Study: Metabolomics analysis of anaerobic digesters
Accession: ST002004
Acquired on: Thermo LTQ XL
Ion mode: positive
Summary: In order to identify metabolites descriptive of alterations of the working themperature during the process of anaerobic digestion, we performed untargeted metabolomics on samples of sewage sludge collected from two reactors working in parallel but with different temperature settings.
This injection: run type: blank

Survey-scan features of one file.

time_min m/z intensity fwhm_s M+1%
3.70 89.034 6.6e3 35 -
3.70 100.112 4.7e3 13 -
3.74 96.922 1.7e4 14 -
3.74 199.188 7.7e3 36 -
3.75 131.081 1.3e4 47 -
3.77 326.067 2.0e4 18 -
3.77 168.933 1.1e4 6 -
3.77 300.201 5.3e3 18 -
3.78 104.992 2.6e4 10 -
3.78 152.959 1.8e4 5 -
3.78 289.113 1.0e4 12 -
3.78 80.948 7.1e3 22 -
3.78 384.025 6.3e3 33 -
3.78 113.045 5.6e3 13 -
3.78 230.175 5.4e3 6 -
3.81 165.113 1.4e4 8 -
3.83 268.097 1.4e4 12 -
3.83 371.298 9.5e3 4 -
3.83 67.029 5.3e3 19 -
3.83 368.029 5.3e3 7 -
3.84 171.149 7.1e4 211 -
3.84 302.305 3.0e4 87 -
3.84 286.128 9.2e3 26 -
3.84 95.024 5.8e3 7 -
3.84 380.337 5.4e3 10 -
3.87 286.120 2.2e4 20 -
3.87 286.106 2.2e4 11 -
3.87 114.091 1.9e4 94 -
3.87 172.133 4.9e3 25 -
3.89 101.071 1.3e5 18 -
3.89 264.952 4.6e3 6 -
3.89 80.947 4.6e3 10 -
3.91 88.075 2.9e5 11 -
3.91 288.117 1.7e4 27 -
3.92 397.294 5.9e3 74 -
3.94 268.097 2.2e4 4 -
3.94 189.052 5.0e3 10 -
3.94 285.973 4.4e3 9 -
3.95 105.042 2.2e4 18 -
3.95 242.284 9.5e3 8 -
3.95 391.284 8.2e3 15 -
3.95 225.134 6.2e3 8 -
3.95 166.097 5.7e3 23 -
3.95 286.254 4.6e3 38 -
3.97 344.167 5.6e3 14 -
3.98 286.102 9.5e3 21 -
3.98 512.415 5.9e3 32 -
3.98 331.340 4.6e3 14 -
4.00 228.195 9.8e3 44 -
4.00 570.457 7.1e3 22 -
4.00 129.077 5.6e3 28 -
4.00 309.098 5.3e3 30 -
4.01 286.130 8.3e3 10 -
4.03 95.024 4.8e3 6 -
4.04 88.075 2.9e5 3 -
4.04 523.302 9.4e3 12 -
4.06 303.308 8.1e3 9 -
4.06 247.209 5.0e3 18 -
4.06 235.190 4.5e3 7 -
4.07 118.086 4.5e4 46 -
4.07 326.067 2.2e4 35 -
4.07 284.222 9.0e3 74 -
4.07 82.052 7.4e3 29 -
4.07 239.106 5.7e3 29 -
4.07 368.028 4.5e3 8 -
4.09 268.103 2.2e4 59 -
4.10 88.075 2.8e5 6 -
4.10 131.117 4.6e3 9 -
4.12 325.073 2.6e4 36 -
4.14 136.061 6.1e3 41 -
4.14 554.210 4.8e3 12 -
4.15 81.987 7.0e4 168 -
4.18 120.966 1.5e4 20 -
4.18 553.208 1.3e4 25 -
4.18 189.052 5.5e3 8 -
4.18 113.045 4.9e3 26 -
4.20 105.042 1.9e4 19 -
4.20 81.520 9.1e3 16 -
4.20 286.129 8.8e3 13 -
4.20 114.893 8.4e3 19 -
4.20 206.024 5.6e3 5 -
4.21 88.075 2.7e5 6 -
4.21 140.001 3.1e4 121 -
4.21 136.940 1.3e4 24 -
4.23 165.113 2.2e4 17 -
4.23 325.072 2.0e4 4 -
4.23 98.918 8.9e3 17 -
4.23 81.044 8.6e3 33 -
4.23 523.302 5.3e3 7 -
4.24 268.096 1.8e4 15 -
4.24 176.139 6.1e3 18 -
4.26 104.992 5.5e4 7 -
4.26 152.959 2.8e4 5 -
4.26 166.974 2.0e4 18 -
4.26 288.117 1.2e4 6 -
4.26 435.250 7.2e3 19 -
4.26 82.052 5.4e3 9 -
4.26 122.096 5.1e3 7 -
4.27 168.933 1.7e4 6 -
4.27 60.044 5.9e3 10 -
